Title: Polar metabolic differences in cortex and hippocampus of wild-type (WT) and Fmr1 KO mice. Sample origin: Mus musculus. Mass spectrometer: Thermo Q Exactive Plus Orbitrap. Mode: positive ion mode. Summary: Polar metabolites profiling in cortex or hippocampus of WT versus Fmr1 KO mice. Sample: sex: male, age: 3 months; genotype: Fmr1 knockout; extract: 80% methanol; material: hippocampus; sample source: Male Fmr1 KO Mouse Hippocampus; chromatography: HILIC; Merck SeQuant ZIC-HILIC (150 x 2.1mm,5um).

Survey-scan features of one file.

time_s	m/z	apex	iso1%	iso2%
3	144.982	7.5e6	-	-
3	146.980	3.3e6	-	-
3	103.956	9.8e5	-	-
16	144.982	1.4e7	4	45
16	103.956	1.1e6	-	-
16	105.954	6.0e5	-	-
18	131.086	6.9e5	-	-
23	171.149	7.5e6	-	-
25	123.055	2.3e6	-	-
26	144.982	4.9e6	-	-
28	74.097	8.6e6	-	-
28	158.096	5.7e6	12	-
28	88.076	4.0e6	-	-
37	130.159	3.7e6	-	-
37	131.086	7.0e5	-	-
41	146.980	2.3e6	-	-
42	98.985	1.2e6	-	-
44	114.066	1.2e6	-	-
45	74.097	5.0e6	-	-
50	171.149	8.1e6	-	-
50	104.107	2.4e6	-	-
51	123.055	2.3e6	-	-
67	144.982	6.5e6	4	46
67	158.096	4.7e6	12	-
67	103.956	6.3e5	-	-
72	171.149	7.6e6	-	-
75	74.097	4.6e6	-	-
75	131.086	6.5e5	-	-
77	130.159	8.9e6	9	-
85	599.503	2.3e6	41	9
85	625.519	1.3e6	49	-
85	876.559	6.7e5	56	13
86	836.543	9.8e6	50	17
86	663.453	8.2e6	44	10
86	627.534	6.7e6	45	10
86	485.289	3.0e6	30	5
86	502.316	2.3e6	34	8
86	904.590	2.2e6	46	15
86	680.479	1.8e6	47	12
86	790.558	1.7e6	49	19
86	762.527	1.6e6	39	15
86	788.543	1.5e6	45	-
86	887.563	1.4e6	53	17
86	812.543	1.2e6	45	24
86	577.519	1.2e6	42	9
86	708.511	6.6e5	54	15
86	530.347	6.4e5	36	-
86	840.574	5.7e5	46	17
88	312.326	8.2e5	24	-
88	353.195	7.8e5	23	-
88	338.341	6.6e5	24	-
89	505.411	7.2e5	35	-
89	298.310	6.5e5	23	-
90	366.139	4.8e6	14	3
90	760.584	1.8e6	41	14
90	734.569	1.6e6	43	12
90	773.945	8.6e5	80	-
92	171.149	4.1e6	-	-
92	731.605	1.3e6	45	12
92	449.348	9.7e5	33	-
93	376.259	4.1e6	22	3
95	393.285	5.3e6	22	3
98	728.603	6.6e5	40	-
99	657.234	1.7e7	29	7
99	73.026	9.5e5	-	-
99	566.550	8.1e5	41	8
99	454.155	6.2e5	16	-
101	919.492	2.4e6	96	-
106	258.243	7.5e6	15	-
108	370.258	2.0e6	20	-
108	335.221	1.5e6	20	-
108	317.211	1.2e6	22	-
108	524.371	9.4e5	-	-
108	292.202	9.1e5	16	-
108	228.232	5.8e5	19	-
109	496.340	6.0e6	27	5
109	255.159	1.2e6	16	-
109	172.115	1.1e6	10	-
109	113.060	7.9e5	-	-
113	163.112	8.7e5	13	-
113	288.253	7.0e5	17	15
115	290.269	5.7e6	17	2
115	104.107	1.5e6	-	-
115	123.081	1.1e6	12	-
115	200.201	5.9e5	15	-
116	144.982	5.3e6	5	43
116	530.529	7.9e5	44	-
116	86.097	6.5e5	-	-
116	103.956	6.5e5	-	-
118	158.096	2.3e6	11	-
118	343.295	5.8e5	22	-
119	226.180	6.8e6	14	-
119	244.191	2.4e6	15	-
122	548.540	1.3e6	43	9
122	566.551	8.2e5	45	-
122	212.164	6.8e5	-	-
124	274.092	7.1e6	11	1
124	292.103	2.8e6	12	-
124	239.139	2.6e6	14	5
124	239.149	1.6e6	10	8
